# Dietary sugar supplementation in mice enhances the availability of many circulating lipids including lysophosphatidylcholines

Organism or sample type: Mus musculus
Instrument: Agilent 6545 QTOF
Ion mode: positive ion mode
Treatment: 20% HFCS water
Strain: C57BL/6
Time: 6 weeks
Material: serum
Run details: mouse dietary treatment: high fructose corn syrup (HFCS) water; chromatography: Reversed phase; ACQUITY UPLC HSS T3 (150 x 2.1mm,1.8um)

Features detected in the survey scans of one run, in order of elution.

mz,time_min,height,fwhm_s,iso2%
575.5,14.92,4.6e2,7,-
831.6,14.93,2.1e3,13,-
852.6,14.93,7.6e2,8,-
857.5,14.93,3.8e2,4,-
469.4,14.94,2.0e3,6,-
730.5,14.94,1.1e3,9,-
435.4,14.94,6.0e2,6,-
802.5,14.95,9.5e2,9,-
907.5,14.95,9.0e2,6,-
625.5,14.95,7.4e2,6,-
675.4,14.95,4.8e2,6,-
704.5,14.95,4.3e2,5,-
929.5,14.95,4.0e2,6,-
697.5,14.96,9.8e2,5,-
832.6,14.96,6.6e2,14,-
808.6,14.96,5.1e2,11,-
457.3,14.96,3.8e2,4,-
902.6,14.96,8.7e2,7,-
754.6,14.96,7.4e2,5,-
885.5,14.96,4.7e2,7,-
670.5,14.98,2.1e3,6,-
805.6,14.98,1.1e3,11,-
711.5,14.98,6.2e2,6,-
653.4,14.98,5.6e2,7,-
711.5,14.98,5.5e2,5,-
691.4,15.00,4.6e2,5,-
892.5,15.02,3.9e2,30,-
304.3,15.06,1.4e3,6,-
449.4,15.09,4.4e2,22,-
445.4,15.10,5.7e2,25,-
318.3,15.12,3.9e2,5,-
792.6,15.13,6.4e2,11,-
469.4,15.14,4.7e2,6,-
528.4,15.14,3.5e2,9,-
367.4,15.15,1.2e3,5,-
1422.8,15.16,1.9e3,5,28
1400.8,15.16,1.4e3,6,-
733.9,15.18,8.2e2,6,-
759.6,15.18,3.8e2,12,-
778.5,15.19,1.8e3,12,-
734.4,15.19,5.9e2,6,-
719.6,15.19,3.3e2,3,-
779.5,15.24,8.6e2,14,-
284.3,15.25,4.4e2,22,-
716.4,15.25,3.4e2,14,-
803.0,15.25,4.1e2,4,-
820.5,15.25,3.8e2,9,-
978.5,15.26,1.1e3,7,-
870.5,15.26,9.7e2,7,-
818.5,15.26,9.4e2,6,-
1000.5,15.26,5.9e2,9,-
860.5,15.26,4.4e2,5,-
828.6,15.27,2.3e3,14,-
758.6,15.27,1.5e3,13,-
856.6,15.27,7.0e2,7,-
907.5,15.27,5.6e2,5,-
838.6,15.27,5.4e2,3,-
885.5,15.27,4.1e2,3,-
1022.5,15.27,3.5e2,8,-
887.5,15.28,7.7e2,7,-
846.5,15.28,3.9e2,6,-
938.5,15.28,3.3e2,2,-
902.6,15.29,7.3e2,5,-
618.5,15.29,7.2e2,5,-
553.4,15.29,6.1e2,5,-
819.5,15.29,5.4e2,6,-
736.6,15.29,4.7e2,12,-
625.5,15.30,5.2e2,6,-
818.6,15.30,4.6e2,8,-
531.4,15.30,4.6e2,6,-
908.5,15.30,3.5e2,9,-
878.6,15.30,3.4e2,4,-
512.5,15.30,3.6e2,3,-
704.5,15.30,3.3e2,4,-
735.6,15.31,5.9e2,5,-
954.5,15.31,3.3e2,6,-
601.5,15.32,3.8e2,4,-
734.6,15.35,1.1e3,6,-
569.4,15.35,7.7e2,5,-
803.6,15.35,6.1e2,8,-
425.4,15.36,5.1e2,30,-
332.3,15.38,1.1e3,7,-
462.8,15.38,5.3e2,22,-
892.5,15.38,3.5e2,10,-
564.4,15.39,3.5e2,4,-
318.3,15.40,1.9e3,7,-
572.4,15.40,4.1e2,132,-
447.3,15.41,1.1e3,18,-
512.5,15.41,4.0e2,12,-
396.9,15.41,3.8e2,20,-
484.4,15.42,4.0e2,14,-
716.4,15.43,5.5e2,9,-
660.5,15.43,4.4e2,54,-
422.4,15.44,5.6e2,6,-
848.5,15.44,4.7e2,75,-
440.4,15.45,3.3e2,7,-
804.6,15.48,1.4e3,13,-
542.4,15.51,1.3e3,5,-
768.6,15.51,4.7e2,10,-
502.4,15.52,1.5e3,5,-
551.5,15.52,7.5e2,6,-
464.4,15.52,5.3e2,5,-
565.5,15.52,3.7e2,2,-
418.9,15.53,5.7e2,21,-
607.5,15.54,4.3e2,4,-
486.4,15.54,6.4e2,6,-
286.9,15.55,4.2e2,13,-
616.5,15.59,4.6e2,98,-
864.5,15.60,3.5e2,3,-
835.6,15.62,3.6e2,6,-
832.6,15.64,1.4e3,7,-
445.4,15.65,1.2e3,11,-
745.6,15.68,5.2e2,8,-
718.6,15.68,4.1e2,3,-
430.4,15.69,6.2e2,12,-
856.6,15.69,5.2e2,10,-
854.6,15.69,4.4e2,8,-
810.5,15.69,7.4e2,3,-
740.6,15.69,6.8e2,6,-
716.4,15.69,4.5e2,3,-
778.5,15.70,1.1e3,6,-
945.5,15.70,6.3e2,3,-
861.5,15.70,3.5e2,4,-
923.5,15.71,6.9e2,4,-
832.6,15.72,1.2e3,2,-
793.5,15.72,1.2e3,4,-
283.3,15.72,7.6e2,10,-
741.5,15.73,1.4e3,3,-
744.6,15.73,1.0e3,6,-
794.6,15.73,1.0e3,5,-
901.5,15.73,1.0e3,4,-
864.6,15.73,9.7e2,4,-
964.5,15.73,4.6e2,3,-
1048.5,15.73,4.5e2,2,-
913.5,15.74,1.8e3,3,-
777.6,15.74,1.2e3,4,-
886.5,15.74,9.9e2,3,-
1027.5,15.74,6.0e2,16,-
1128.8,15.74,5.8e2,2,-
851.6,15.74,3.5e2,4,-
777.1,15.74,1.3e3,3,-
1531.1,15.74,9.0e2,4,-
1180.3,15.75,1.2e3,4,-
1180.8,15.75,1.0e3,4,-
1179.8,15.75,7.5e2,5,-
601.5,15.75,3.4e2,4,-
822.6,15.75,3.3e2,2,-
1509.1,15.76,1.6e3,6,-
1583.1,15.76,5.6e2,7,-
818.1,15.79,1.4e3,9,-
928.6,15.79,1.2e3,6,26
776.6,15.79,1.0e3,6,-
651.5,15.79,7.3e2,6,-
1583.6,15.79,5.9e2,6,-
911.6,15.79,4.9e2,6,-
184.1,15.80,1.6e3,10,-
1623.6,15.80,1.1e3,6,-
1220.8,15.80,7.4e2,8,-
1623.1,15.80,6.0e2,7,-
1233.8,15.80,3.7e2,7,-
1624.1,15.81,1.2e3,6,-
818.6,15.81,1.1e3,7,-
1265.3,15.81,3.3e2,6,-
819.1,15.82,4.4e2,6,-
1320.8,15.82,3.5e2,5,-
1634.6,15.83,2.0e3,6,22
1624.6,15.83,1.0e3,5,-
1265.8,15.83,5.6e2,9,-
1220.3,15.83,5.2e2,7,-
1330.8,15.83,5.1e2,9,-
825.5,15.83,4.6e2,7,-
826.0,15.83,4.3e2,8,-
318.3,15.84,6.3e2,6,-
1266.3,15.84,5.6e2,7,-
766.6,15.84,5.3e2,14,-
1319.8,15.84,5.3e2,7,-
927.5,15.84,3.8e2,4,-
706.5,15.85,1.9e3,7,-
1319.3,15.85,4.3e2,6,-
1330.3,15.85,4.2e2,7,-
847.5,15.85,3.6e2,8,-
817.6,15.86,1.4e3,9,-
1026.5,15.86,1.0e3,10,-
770.6,15.86,9.0e2,13,-
850.6,15.86,6.6e2,14,-
1274.3,15.86,4.4e2,9,-
1342.3,15.86,4.2e2,2,-
1261.3,15.86,4.2e2,3,-
1677.1,15.86,3.7e2,5,-
890.5,15.86,3.4e2,5,-
1273.8,15.87,4.6e2,8,-
760.5,15.87,3.6e2,10,-
892.5,15.88,3.9e2,31,-
888.5,15.88,4.9e2,7,-
553.5,15.88,4.4e2,4,-
939.0,15.89,4.6e2,4,-
716.5,15.89,3.5e2,10,-
552.5,15.91,1.3e3,5,-
465.4,15.91,1.0e3,5,-
913.5,15.92,2.0e3,12,-
886.5,15.92,9.4e2,9,-
764.6,15.92,6.9e2,8,-
1245.3,15.92,6.8e2,7,-
1048.5,15.92,5.4e2,4,-
964.5,15.92,5.1e2,11,-
487.4,15.92,4.0e2,3,-
842.1,15.93,1.8e3,6,-
1244.8,15.93,8.6e2,6,-
1244.3,15.93,5.2e2,6,-
831.1,15.93,3.7e2,6,-
445.4,15.93,1.1e3,5,-
841.6,15.94,1.8e3,8,-
805.6,15.94,1.3e3,3,-
1638.1,15.94,1.1e3,9,-
1660.1,15.94,8.2e2,7,-
577.5,15.94,4.5e2,7,-
1258.9,15.94,3.4e2,4,-
738.5,15.95,1.7e3,6,-
1031.5,15.95,7.0e2,8,-
850.3,15.95,4.8e2,3,-
890.6,15.95,4.4e2,3,-
698.6,15.95,3.9e2,4,-
805.6,15.97,1.3e3,4,-
716.6,15.97,1.0e3,5,-
1257.9,15.97,5.9e2,6,-
827.6,15.97,5.1e2,5,-
843.1,15.97,5.1e2,7,-
1257.3,15.97,3.7e2,5,-
952.0,15.97,3.6e2,5,-
923.6,15.98,1.3e3,8,-
1030.5,15.98,1.2e3,8,-
855.1,15.98,1.0e3,7,-
1052.5,15.98,8.0e2,8,-
1664.2,15.98,4.7e2,5,-
852.7,15.98,4.6e2,7,-
915.5,15.98,4.2e2,10,-
795.6,15.98,3.9e2,6,-
484.4,15.98,3.4e2,10,-
843.6,15.98,3.3e2,4,-
939.5,15.98,1.8e3,7,-
1686.1,15.98,3.7e2,5,-
857.6,16.00,9.0e2,8,-
924.6,16.00,4.3e2,8,-
912.5,16.01,9.1e2,8,-
751.6,16.02,1.6e3,6,-
1074.5,16.02,5.0e2,6,-
990.5,16.02,4.8e2,7,-
1053.5,16.02,4.5e2,7,-
220.9,16.02,4.5e2,10,-
660.5,16.03,3.7e2,9,-
199.0,16.03,5.3e2,9,-
822.5,16.04,4.5e2,3,-
891.6,16.06,4.5e2,9,-
864.6,16.06,3.6e2,5,-
440.4,16.08,4.2e2,10,-
931.5,16.08,1.5e3,4,-
792.6,16.08,7.8e2,3,-
860.6,16.08,6.6e2,6,-
1085.5,16.08,4.6e2,4,-
999.5,16.08,3.8e2,2,-
484.4,16.08,3.7e2,3,-
706.5,16.08,3.6e2,3,-
704.6,16.09,9.9e2,3,-
925.5,16.09,7.0e2,6,-
429.4,16.10,1.8e3,8,-
770.6,16.10,1.0e3,6,-
767.6,16.11,8.2e2,4,-
332.3,16.11,5.6e2,6,-
284.3,16.11,3.5e2,2,-
1615.2,16.12,7.9e2,9,-
988.7,16.12,1.7e3,5,22
755.6,16.12,6.1e2,7,-
760.6,16.13,1.0e3,3,-
858.6,16.13,9.8e2,15,-
787.6,16.14,6.6e2,2,-
827.6,16.14,5.4e2,12,-
1669.1,16.15,1.8e3,5,-
1514.1,16.15,1.1e3,6,-
1614.1,16.15,7.5e2,13,-
883.7,16.15,3.9e2,5,-
840.6,16.17,1.0e3,9,-
1691.1,16.17,6.7e2,5,-
859.6,16.17,6.2e2,13,-
826.6,16.17,1.1e3,10,-
1576.1,16.20,4.1e2,3,-
528.4,16.20,3.5e2,4,-
1185.3,16.20,3.4e2,4,-
1195.8,16.21,1.5e3,5,-
794.1,16.21,1.4e3,7,-
1259.3,16.21,4.2e2,4,-
1575.6,16.21,3.5e2,4,-
1586.1,16.22,2.0e3,5,-
1195.3,16.22,1.4e3,4,-
1586.6,16.22,4.3e2,3,-
793.6,16.22,1.4e3,12,-
1590.1,16.24,2.0e3,13,-
1002.5,16.24,5.2e2,5,-
1183.3,16.24,4.2e2,5,-
860.6,16.24,3.7e2,9,-
980.5,16.25,1.4e3,7,-
385.3,16.25,9.0e2,6,-
888.6,16.25,5.1e2,2,-
796.6,16.25,3.5e2,4,-
817.6,16.26,1.3e3,4,-
1208.8,16.26,9.0e2,4,-
1612.1,16.26,7.9e2,5,-
862.5,16.26,7.1e2,5,-
1208.3,16.26,6.4e2,5,-
885.5,16.26,6.2e2,3,-
892.5,16.26,3.7e2,9,-
818.1,16.27,1.3e3,4,-
812.6,16.27,6.2e2,6,-
807.1,16.27,6.0e2,7,-
1183.8,16.27,5.1e2,7,-
705.6,16.27,1.9e3,7,-
846.5,16.27,1.3e3,5,-
603.5,16.27,1.1e3,6,-
915.5,16.27,6.7e2,5,-
332.3,16.27,5.4e2,7,-
831.1,16.27,5.3e2,5,-
1222.3,16.27,4.3e2,2,-
864.5,16.27,4.3e2,6,-
1221.8,16.27,3.6e2,3,-
898.6,16.28,1.0e3,5,-
880.6,16.28,7.2e2,7,-
863.6,16.28,6.2e2,6,-
792.6,16.29,1.3e3,7,-
793.1,16.29,8.9e2,7,-
1562.1,16.29,6.8e2,12,-
1006.5,16.29,5.5e2,7,-
1196.8,16.30,8.9e2,9,-
1197.3,16.30,5.9e2,9,-
1210.4,16.30,4.5e2,8,-
806.1,16.32,1.3e3,11,-
1616.2,16.32,6.7e2,8,-
1209.8,16.32,4.6e2,10,-
1171.8,16.32,7.8e2,10,-
1575.6,16.32,3.8e2,3,-
522.6,16.32,3.4e2,8,-
722.5,16.33,8.8e2,7,-
722.6,16.34,1.7e3,9,-
1184.3,16.34,1.2e3,7,-
1589.1,16.35,1.3e3,9,-
795.1,16.35,5.7e2,9,-
1551.1,16.35,4.3e2,10,-
1174.4,16.35,3.6e2,6,-
682.6,16.36,1.1e3,6,-
1563.6,16.36,8.5e2,7,-
520.5,16.36,5.6e2,5,-
958.5,16.36,3.4e2,4,-
1258.8,16.36,3.4e2,4,-
1184.8,16.37,1.6e3,8,-
1563.1,16.37,1.0e3,11,-
723.6,16.37,8.4e2,8,-
1480.1,16.37,8.1e2,6,-
1171.3,16.37,5.5e2,8,-
1550.6,16.37,3.8e2,5,-
769.6,16.37,2.2e3,7,-
1538.6,16.37,1.3e3,6,-
1148.3,16.37,7.2e2,6,-
1193.8,16.37,6.4e2,8,-
1528.1,16.37,4.0e2,5,-
859.7,16.37,3.4e2,6,-
778.0,16.39,4.7e2,6,-
572.4,16.39,3.9e2,18,-
1527.6,16.39,3.9e2,4,-
777.5,16.39,3.5e2,4,-
1551.6,16.39,3.4e2,10,-
956.5,16.40,1.9e3,12,-
1148.8,16.40,1.0e3,5,-
763.6,16.40,5.1e2,7,-
1606.1,16.40,3.6e2,6,-
1193.3,16.41,3.9e2,6,-
978.5,16.42,7.7e2,14,-
1552.6,16.42,3.8e2,7,-
879.5,16.42,3.5e2,5,-
792.6,16.43,8.8e2,8,-
898.6,16.45,3.7e2,4,-
821.6,16.46,1.7e3,2,-
840.5,16.46,3.6e2,6,-
1172.8,16.46,1.1e3,10,-
1172.3,16.46,9.4e2,8,-
1450.8,16.46,8.6e2,10,-
979.5,16.46,4.0e2,10,-
890.5,16.46,3.7e2,7,-
838.5,16.47,7.7e2,12,-
788.6,16.47,4.1e2,3,-
445.4,16.47,3.9e2,3,-
821.6,16.49,2.2e3,2,-
865.5,16.49,1.7e3,15,-
794.1,16.50,2.1e3,10,-
850.5,16.50,5.2e2,16,-
616.5,16.50,3.3e2,13,-
807.1,16.51,8.5e2,3,-
332.3,16.51,5.3e2,5,-
1428.9,16.52,1.2e3,10,-
783.1,16.52,7.1e2,6,-
842.6,16.53,1.1e3,5,-
678.6,16.53,7.7e2,2,-
1454.9,16.53,5.2e2,8,-
